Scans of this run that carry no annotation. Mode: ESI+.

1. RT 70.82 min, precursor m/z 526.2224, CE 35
508.1483 100
508.9968 58
490.0579 38
486.4282 35
449.1531 32
485.0269 28
354.2047 17
495.2222 17
394.7199 15
365.2282 15
295.1528 14
294.2289 13
466.3413 13
379.4500 12
510.9008 12
280.2964 12
211.2652 11
253.0788 11
413.1890 11
333.2131 11
462.3328 10
224.9046 10
468.6785 9
384.3170 9
164.1366 8
450.2390 8
506.1081 8
393.2728 8

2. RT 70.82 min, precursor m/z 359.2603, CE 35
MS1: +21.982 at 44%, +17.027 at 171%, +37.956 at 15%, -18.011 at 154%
341.1575 100
251.3006 12
327.2851 8
323.3232 8
342.1129 8
310.1084 6
313.2546 6
271.3249 6
350.0173 4
297.2019 4
301.2063 4
255.0782 3
247.0034 3
253.0285 3
315.6747 2
328.2183 2
135.0596 2

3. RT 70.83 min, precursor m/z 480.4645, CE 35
463.0854 100
461.9037 31
444.0412 14
420.1418 14
423.6761 11
444.7544 10
305.9626 10
381.2156 9
445.3560 9
471.0739 9
357.2218 8
366.6795 8
340.6805 7
422.7695 7
419.1324 6
443.3911 5
439.3191 5
410.9196 5
211.0158 5
360.4257 5
252.9266 5
187.1146 5
389.6814 5
221.2105 4
409.0182 4
283.9570 4
374.6722 4
396.3435 4

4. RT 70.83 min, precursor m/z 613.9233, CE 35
542.5916 100
352.9422 69
351.2250 65
293.2285 62
595.7028 59
577.9966 58
325.3249 57
278.7616 57
567.5343 56
380.3763 56
482.4406 53
265.2047 48
481.1183 47
406.4083 45
433.4045 37
581.5594 37
381.7248 33
447.7620 32
525.0633 32
288.0864 31
553.8200 30
340.4161 30
224.0027 29
583.1242 27
247.1229 27
427.4764 25
187.1949 24
357.3522 23

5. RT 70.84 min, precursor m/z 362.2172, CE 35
344.2801 100
344.9465 68
285.2014 14
305.6791 13
326.1383 12
313.3362 12
294.8755 10
190.9926 9
201.1020 9
341.2810 8
136.0939 5
333.0792 5
345.7262 4
121.0298 4
269.1580 4
164.8374 4
299.2214 4
320.8541 3
250.2683 3
274.3334 3
327.0007 3
176.0952 3
173.1813 2
179.9357 2
281.2271 2
139.1324 2
288.0316 2
292.2866 2

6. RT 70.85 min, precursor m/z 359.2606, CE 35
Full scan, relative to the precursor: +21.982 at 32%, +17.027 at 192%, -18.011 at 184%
341.2489 100
312.9965 13
297.2380 8
342.3273 7
233.1638 5
170.9507 5
231.0882 5
247.1967 4
255.2082 4
251.1756 4
181.0662 4
232.0427 4
200.0350 3
331.3439 3
265.2752 3
297.9819 3
289.1046 3
216.9980 3
123.0944 3
155.1119 3
241.8506 2
273.2283 2
252.9082 2

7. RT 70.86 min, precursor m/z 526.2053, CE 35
508.2048 100
490.1652 73
437.4369 65
395.3771 63
509.3585 62
426.4409 61
397.2042 50
511.4657 47
365.0526 40
498.9933 40
295.9555 35
466.7249 34
467.3952 34
468.2367 33
396.2806 32
449.2717 31
210.0367 31
218.7648 30
408.4576 27
517.8832 26
440.1852 25
352.0520 24
275.1266 23
435.3853 23
479.7231 23
438.4030 22
254.1366 18
239.1265 18

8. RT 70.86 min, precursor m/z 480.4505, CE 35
462.5236 100
463.3199 72
370.7086 41
420.2943 35
423.1198 26
272.9269 18
433.9726 17
449.0280 17
443.9664 14
421.4087 12
383.8978 10
145.1481 9
267.2574 8
337.3740 8
413.1452 8
406.1047 7
153.1499 7
215.1109 7
392.2170 6
275.1765 6
365.7369 6
289.3455 6
444.9121 5
201.0714 5
242.9116 5
182.9265 4
424.2309 4
438.9880 3

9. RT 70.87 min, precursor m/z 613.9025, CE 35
595.3040 100
365.2355 72
209.0893 70
248.8936 57
347.2795 56
597.0577 53
581.6643 53
539.6287 49
572.2023 48
567.6817 47
305.0300 44
533.4520 42
525.5428 42
183.1969 41
527.2006 40
360.4131 38
556.6750 38
468.3613 36
367.1470 34
351.2137 33
441.4860 33
361.0847 32
395.0861 31
400.1945 30
409.4893 30
553.5427 30
452.8954 27
555.0067 26

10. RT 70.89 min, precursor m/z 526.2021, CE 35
509.0159 100
468.3464 76
494.8549 74
466.4313 71
508.0810 63
480.3322 47
425.1830 47
491.4625 45
490.1759 42
499.9437 42
273.3178 32
279.0692 28
266.2915 28
422.0425 28
479.3367 27
434.4548 25
482.1983 19
312.2582 17
290.7668 17
225.1529 15
452.0839 15
295.1259 14
426.3621 14
265.2862 14
277.3370 13
507.2047 13
322.1365 12
196.9121 11

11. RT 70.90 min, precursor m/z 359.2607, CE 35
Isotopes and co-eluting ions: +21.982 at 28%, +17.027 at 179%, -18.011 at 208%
341.1698 100
323.3788 18
285.0903 10
250.8508 6
305.2109 6
197.1015 5
342.0483 5
265.3188 5
168.0569 4
310.2509 4
331.2092 3
283.2605 3
151.1721 3
172.9157 2
213.0532 2
259.0053 2
313.2337 2
218.1015 2

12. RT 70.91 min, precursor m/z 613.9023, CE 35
595.8723 100
351.7982 35
483.3605 34
553.2711 31
455.2568 30
546.6689 30
441.5237 30
439.3130 29
603.1485 28
471.2335 24
594.7990 23
577.5516 20
425.3283 19
325.0628 18
383.0860 17
423.1458 16
347.3959 12
415.1569 12
493.4875 12
523.0944 12
312.3668 12
461.3472 11
511.0961 11
539.4269 10
526.4394 10
453.0892 9
482.2787 9
412.1230 9

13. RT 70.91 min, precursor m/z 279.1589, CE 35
261.1275 100
235.0753 89
221.1269 81
193.0383 70
148.9579 30
253.0725 30
243.2490 21
233.2695 20
207.0915 17
263.0628 17
203.0885 15
237.0630 14
208.9648 13
237.8568 12
108.9560 9
177.1465 8
166.9678 8
225.0345 7
109.8872 5
90.9002 5
154.9829 5
270.7217 5
222.2546 5
175.2142 4
110.9593 4
201.1634 4
185.1891 4
96.9303 4

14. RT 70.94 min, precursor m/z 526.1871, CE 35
508.4489 100
507.5661 26
466.3802 25
281.0558 24
490.7222 19
221.1785 19
381.3199 17
353.1216 15
296.2829 14
480.2770 13
295.2151 12
468.4603 12
425.2997 12
467.0323 12
482.9994 11
441.3740 10
398.2332 10
412.4191 10
369.1946 9
484.7910 9
327.3052 9
355.2921 8
153.1302 8
338.0882 7
323.9843 7
275.3217 7
341.0428 7
419.2758 7

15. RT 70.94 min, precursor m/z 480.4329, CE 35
462.5630 100
445.0596 26
463.3578 26
368.3224 22
444.1371 20
424.3416 18
215.1070 17
423.0949 15
393.4322 13
227.2881 13
421.4464 12
453.8698 12
411.1834 11
293.0666 10
308.3547 8
407.0117 8
422.3391 7
200.2308 7
193.2318 7
427.4335 7
203.0732 6
149.0663 6
305.1017 6
405.9993 5
341.2121 5
236.8517 5
257.2758 5
439.2832 4

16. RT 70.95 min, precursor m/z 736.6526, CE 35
718.5806 100
281.2202 87
565.2809 81
622.0131 81
481.3069 63
677.3756 61
538.3655 61
616.1705 53
433.3394 43
689.8535 43
440.8373 37
682.4763 37
719.7421 36
403.3028 35
446.9297 34
408.2965 34
708.8687 34
533.5154 29
679.3627 21
699.6978 21

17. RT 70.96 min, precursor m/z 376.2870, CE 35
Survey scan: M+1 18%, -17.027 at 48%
358.9883 100
358.1668 70
341.1255 32
332.1536 22
241.0777 19
327.2524 14
357.4050 12
175.9786 11
298.1177 11
264.3137 11
316.8793 10
153.1889 10
193.1688 10
318.2900 9
157.0238 9
243.2180 9
340.2988 8
360.2762 8
212.9740 8
231.9927 7
292.9988 7
149.1885 6
150.8761 6
333.3585 6
140.8240 5
356.0537 5
169.0552 5
123.1010 5

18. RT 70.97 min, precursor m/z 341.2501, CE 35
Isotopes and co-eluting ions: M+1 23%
323.2861 100
247.2751 6
135.0403 6
161.0170 2
149.1219 2
121.0614 2
209.1054 2

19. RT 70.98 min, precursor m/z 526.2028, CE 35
508.1617 100
495.1684 35
494.3444 35
507.3431 34
353.3519 26
459.4321 26
466.3051 20
480.5591 20
253.1312 16
295.1779 16
445.3238 15
509.1298 15
466.9954 14
372.3122 13
491.5845 12
363.1409 12
490.4595 12
407.3662 11
411.4033 10
472.2348 10
326.1831 10
296.9451 9
287.7848 9
450.4740 9
208.8065 8
461.3870 8
226.1578 8
482.3143 7

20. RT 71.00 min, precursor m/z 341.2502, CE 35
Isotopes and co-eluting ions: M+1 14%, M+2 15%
323.2587 100
135.0070 4
121.0099 3
109.0489 2

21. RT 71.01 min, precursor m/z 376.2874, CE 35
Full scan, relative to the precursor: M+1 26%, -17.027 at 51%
358.1493 100
359.0840 95
340.6707 77
345.0588 43
316.1808 35
319.0789 33
311.1622 32
327.1330 30
269.3390 23
159.9204 20
213.0383 18
308.9745 17
330.6974 16
168.9702 15
155.2019 13
208.0476 12
338.3586 11
299.9146 9
125.1696 8
123.0909 8
321.2997 8
165.1719 8
233.7490 7
216.0641 7
286.6977 7
207.1668 6
333.1881 6
329.1773 5

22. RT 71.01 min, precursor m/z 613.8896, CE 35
595.3209 100
553.2731 77
596.3292 76
282.1438 68
525.3459 63
441.2117 61
357.1486 57
281.1230 52
577.8683 40
277.3148 39
425.2448 36
418.2646 34
583.5991 33
408.6583 29
318.1520 28
567.2541 27
327.9893 27
351.3705 27
463.3936 27
369.1815 25
514.2580 25
373.0104 25
406.8485 25
368.3556 25
539.7549 23
212.9277 23
507.2211 23
289.1456 23

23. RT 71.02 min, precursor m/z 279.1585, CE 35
204.9565 100
235.0023 97
261.2611 58
220.9723 57
193.0735 52
253.0483 27
262.9746 22
201.0888 18
175.1667 13
139.0112 12
243.2319 11
203.2185 11
148.8770 10
238.9818 8
236.9911 8
233.1819 8
121.0044 7
180.1176 7
95.0455 7
177.1518 6
209.1194 6
270.7273 6
215.2207 6
123.0211 5
186.0466 5
207.0507 5
151.0450 5
162.1065 5

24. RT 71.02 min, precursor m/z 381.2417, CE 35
363.3791 100
293.1824 8
335.1948 7
323.1368 7
362.7087 6
321.2107 6
275.2391 4
223.1327 4
327.4044 3
193.0388 3
237.1137 3
345.2261 3
267.3135 3
235.2385 2
278.0814 2

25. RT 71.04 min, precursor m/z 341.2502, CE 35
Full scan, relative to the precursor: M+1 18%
323.2291 100
247.2711 5
305.2325 5
120.9823 2
135.0520 2
161.0309 2

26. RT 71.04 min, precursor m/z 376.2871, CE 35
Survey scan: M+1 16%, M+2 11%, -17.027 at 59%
358.2853 100
341.1134 86
359.1942 74
295.7199 19
292.0840 14
309.8090 14
134.9249 11
310.8834 10
108.9033 10
318.2416 9
112.9281 8
367.0306 8
338.1906 8
203.1209 8
305.2191 7
169.0801 6
314.2640 6
352.9849 6
326.8998 5
136.9940 5
211.1615 5
277.2969 4
161.1511 4
222.0118 4
120.9410 4
325.3892 3
174.9730 3

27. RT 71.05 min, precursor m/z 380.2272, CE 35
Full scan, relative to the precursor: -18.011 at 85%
362.2550 100
344.6581 15
348.6697 14
363.3183 14
282.2704 12
334.2283 11
250.2964 10
127.0896 10
232.2606 9
292.1655 7
123.0368 6
304.6897 6
361.0698 6
357.6550 6
352.0048 5
328.9213 5
111.0850 5
239.9307 4
249.2029 4
323.8882 4
113.0774 3
339.0379 3
221.2112 3
219.8421 3
263.2619 3
158.9972 3
308.3662 2

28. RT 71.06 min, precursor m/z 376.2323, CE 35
359.1394 100
341.0219 87
358.1658 67
327.1064 43
293.0948 25
221.2422 15
286.0377 14
314.0705 13
340.4124 13
344.7042 11
128.9984 11
213.0762 10
323.2095 10
195.2225 9
191.1183 9
233.1004 8
330.3815 8
312.9904 7
307.0672 6
264.0974 5
186.9210 5
226.9143 5
121.1205 5
353.3830 5
275.2521 5
333.3184 4
367.3254 4
188.9658 4

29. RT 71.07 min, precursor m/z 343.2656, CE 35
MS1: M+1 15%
325.2275 100
307.2470 3

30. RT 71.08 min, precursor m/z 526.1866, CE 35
508.2841 100
509.0125 42
485.1330 36
467.3008 31
407.3644 27
507.4822 22
381.2390 20
479.6716 17
490.3723 15
279.2261 14
374.0872 14
352.1938 13
353.2682 13
409.1176 13
465.3947 12
457.5025 12
292.9209 11
408.1978 11
466.3312 10
207.1265 10
220.8515 9
386.2331 9
265.1550 9
473.5427 9
223.1625 8
496.2419 8
405.2596 8
452.4064 7

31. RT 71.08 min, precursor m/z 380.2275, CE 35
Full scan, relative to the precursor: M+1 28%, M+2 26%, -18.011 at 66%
362.2492 100
363.1055 38
339.0469 20
345.2440 18
338.3924 18
291.9946 12
303.2098 12
344.3006 11
212.0560 10
171.1208 10
237.0557 9
190.0892 9
140.9895 8
306.7625 7
343.2955 7
371.2970 7
259.2725 7
352.3859 7
318.3552 6
321.3352 6
319.7669 6
282.1298 6
147.9237 5
251.7419 5
340.3511 4
337.3423 4
169.1115 4
305.9448 3

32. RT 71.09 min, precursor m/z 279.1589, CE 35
204.9297 100
234.9689 92
193.0469 46
221.1454 32
261.3020 31
263.0582 25
149.0583 20
203.1618 13
252.8066 13
207.1091 11
201.1754 11
243.0911 11
219.1337 10
232.9228 8
262.0966 7
161.0392 7
121.0927 7
167.1730 7
237.1448 6
191.1503 6
222.9959 6
251.1286 5
119.0735 5
141.0019 5
181.0519 5
94.9361 4
124.9442 4
179.1410 3

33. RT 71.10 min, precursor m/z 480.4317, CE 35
462.4529 100
334.4141 24
416.9334 23
420.1833 22
463.3302 21
366.4092 17
444.7843 14
393.2423 10
396.2240 9
322.0838 9
310.0862 9
471.0830 9
208.9202 8
421.3854 7
265.1485 7
298.2794 7
401.1409 7
410.3598 7
350.2230 6
307.1647 6
456.8130 6
382.0431 6
437.1985 6
288.9521 6
312.3228 5
356.8482 5
170.9529 5
411.0710 5

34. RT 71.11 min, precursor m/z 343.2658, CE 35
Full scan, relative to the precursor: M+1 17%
325.2522 100
307.2982 3

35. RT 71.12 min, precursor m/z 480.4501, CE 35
462.7194 100
410.3900 26
463.4171 16
422.3548 14
444.9777 13
183.1067 13
197.1592 12
421.2971 11
235.2023 11
252.2350 10
417.1914 10
438.9535 9
243.2939 8
408.6778 8
436.1373 8
245.1865 8
251.0066 8
227.1127 8
453.4012 7
465.3854 7
450.3792 7
412.9753 7
293.1495 6
406.2542 6
394.0611 6
213.1890 6
309.1116 6
427.2415 6

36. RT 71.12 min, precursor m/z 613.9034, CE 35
596.5633 100
524.0307 99
485.0334 85
469.2626 59
395.1989 56
483.2687 48
539.4038 45
181.1776 44
554.5237 43
599.3444 43
399.3885 43
579.8386 40
595.8641 39
321.7884 37
578.7230 34
435.5157 32
489.0305 31
480.6730 29
448.1148 28
568.2529 27
577.6579 25
367.1844 25
507.4812 25
381.3956 24
351.7115 23
311.1833 22
439.4651 19
513.2363 18

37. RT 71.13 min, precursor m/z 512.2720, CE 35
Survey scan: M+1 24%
494.8611 100
380.2407 82
424.0291 63
364.0167 56
433.1149 43
290.0654 33
275.2321 32
495.6047 31
445.3346 29
398.3928 27
476.9227 27
217.1613 23
282.1789 22
453.1996 21
452.3896 21
340.8629 20
466.3942 19
440.0314 19
454.7728 19
394.4715 17
252.9516 16
441.4615 16
164.8638 16
266.1832 15
191.0857 14
459.1503 13
308.2101 13
484.0355 11

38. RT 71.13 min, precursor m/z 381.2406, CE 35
363.2792 100
335.0726 8
267.1635 7
323.2923 5
293.2559 5
321.2147 5
251.2446 4
263.1525 4
309.1954 4
223.1333 4
307.1045 3
364.3440 3
279.2712 3
345.1964 3
237.2157 3
184.9085 2
222.2423 2
337.1779 2
179.0355 2

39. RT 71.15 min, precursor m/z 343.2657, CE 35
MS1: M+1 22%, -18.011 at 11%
325.2451 100
307.2424 4

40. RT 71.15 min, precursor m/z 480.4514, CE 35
463.3170 100
462.2460 88
445.0446 66
406.9189 29
425.1241 25
365.4272 23
362.4086 23
423.5178 21
420.3313 21
378.0320 20
393.2221 20
439.1571 19
274.3076 18
338.2865 17
433.9943 17
392.1848 17
327.2080 15
194.8830 15
374.2734 15
232.1677 15
421.3750 15
348.1149 13
376.9488 13
148.8866 12
448.6760 12
310.0458 12
443.6644 12
419.2908 12

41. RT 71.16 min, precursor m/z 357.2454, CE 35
339.2568 100
263.3316 6
321.3528 4
282.8893 4
269.1073 3
311.2999 3
333.9512 2
313.1617 2
237.0500 2
296.9738 2

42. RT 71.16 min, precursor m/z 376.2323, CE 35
327.2505 100
359.0016 93
341.3337 68
358.2364 67
210.9991 34
208.8767 16
344.8478 16
169.1059 16
139.0885 15
282.1125 15
344.0567 13
312.7312 13
323.3267 13
197.8873 13
296.8607 13
319.3092 13
235.2328 12
288.1155 12
171.0091 11
334.1006 10
167.0917 10
362.3808 9
113.0964 8
311.9899 8
334.8835 8
356.1322 8
122.8751 8
141.0753 7

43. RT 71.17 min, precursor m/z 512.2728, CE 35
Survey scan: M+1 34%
476.2647 100
494.1618 86
338.1959 53
495.1542 50
452.4612 44
480.6846 37
466.9575 29
438.3143 27
374.0609 27
294.8767 25
268.2685 21
262.9382 19
445.2590 18
250.1707 17
350.3618 17
375.0117 17
369.2076 16
490.2868 15
325.3831 14
450.5107 13
388.2502 12
469.9255 12
378.0491 11
241.1750 10
186.9088 9
466.1263 9
376.8969 9
293.2709 8

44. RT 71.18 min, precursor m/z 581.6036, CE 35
507.3195 100
553.8453 96
451.3518 93
521.3257 89
563.5365 78
325.0862 77
564.6384 65
433.1761 60
475.1235 60
545.1642 57
493.5297 55
535.6724 39
565.3465 36
319.0473 36
483.3213 35
536.4700 32
445.2847 30
465.3300 30
375.4592 30
381.3138 30
245.3045 26
181.1767 25
435.4329 23
235.0733 23
367.7044 23
517.0757 22
460.8237 19
543.8170 19

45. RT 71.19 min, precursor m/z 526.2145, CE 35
508.3306 100
466.2386 87
431.1344 62
467.4850 50
275.7467 40
490.3196 37
509.4553 35
496.0677 35
494.5007 33
463.4169 30
395.2009 30
381.4375 30
473.1580 29
353.0398 29
174.9558 29
459.1610 28
438.9537 27
379.9536 26
408.4589 26
326.3661 25
448.2616 25
287.2574 25
234.1264 24
306.0712 20
195.1570 19
181.0002 18
379.2222 17
153.1908 15

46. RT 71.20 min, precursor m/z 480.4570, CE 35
462.3465 100
463.3550 36
444.3372 30
381.3698 15
365.1667 14
397.3123 13
345.3130 11
439.6992 11
332.3599 10
337.1666 10
407.3654 10
423.4064 9
433.3242 9
438.7629 9
325.0184 8
457.1766 8
172.8639 8
417.3311 8
392.3376 8
309.2547 7
322.2258 7
349.7147 7
136.9707 7
419.1863 6
444.9964 6
364.2206 6
235.2817 6
223.1544 6

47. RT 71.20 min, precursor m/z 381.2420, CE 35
363.3549 100
335.1567 8
307.1895 6
337.3539 5
321.2576 5
323.2057 5
322.2831 4
345.2629 4
293.1176 4
317.1266 3
195.2001 3
249.1389 3
181.0010 3
239.1214 3
147.0718 2
209.0265 2

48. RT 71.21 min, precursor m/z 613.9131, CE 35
595.1435 100
553.3745 72
469.2902 54
425.1935 50
465.2180 49
237.2307 45
297.8516 45
385.1615 45
295.2917 44
409.2726 43
595.9764 35
596.6151 34
441.2064 33
581.4155 33
598.9683 32
307.3680 31
599.9836 31
351.2454 30
325.1245 28
341.3954 27
354.3800 27
483.1244 27
517.5667 27
393.3905 26
365.3472 26
554.2471 25
605.3144 24
288.7076 24

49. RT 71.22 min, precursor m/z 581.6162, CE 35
563.3411 100
521.4402 76
393.1943 54
463.5250 49
412.9213 44
381.2639 41
499.7672 35
517.1752 35
290.8147 34
451.3864 34
567.6530 33
565.4527 33
341.0089 33
423.1228 32
307.3798 32
507.4713 31
540.3693 30
414.2090 29
546.5331 29
419.2301 28
351.1042 27
559.9818 27
523.1937 27
494.3740 26
357.4164 24
421.2424 22
493.1889 22
418.2422 21

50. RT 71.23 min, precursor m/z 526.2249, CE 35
508.4659 100
327.1331 76
491.0021 74
509.4879 66
307.1479 66
480.3160 62
342.0125 54
452.5190 50
485.1152 49
353.2285 41
465.7147 36
383.1792 30
384.1633 28
398.3394 27
222.9064 24
451.5342 24
507.6818 24
389.8625 23
454.3700 22
379.1763 21
449.9473 20
340.3105 19
358.1415 18
498.6048 16
314.2684 15
437.3542 15
444.8585 15
215.0519 15

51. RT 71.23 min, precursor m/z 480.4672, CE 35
462.0794 100
463.2309 76
420.3951 69
235.1759 52
392.3449 36
393.1764 34
444.7384 30
406.2594 28
349.0002 28
383.3000 27
378.4245 26
449.9571 24
459.1678 22
253.2683 20
471.8409 19
309.2448 18
407.3784 16
382.3517 16
319.1266 15
358.3557 14
157.0043 14
425.1093 14
409.3376 14
350.2480 13
421.3958 13
422.0675 13
429.1898 12
413.3606 12

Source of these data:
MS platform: LTQ-FT (Thermo Fisher Scientific)
Sample: blank or medium control
Dataset: LC-MS analysis of parsley
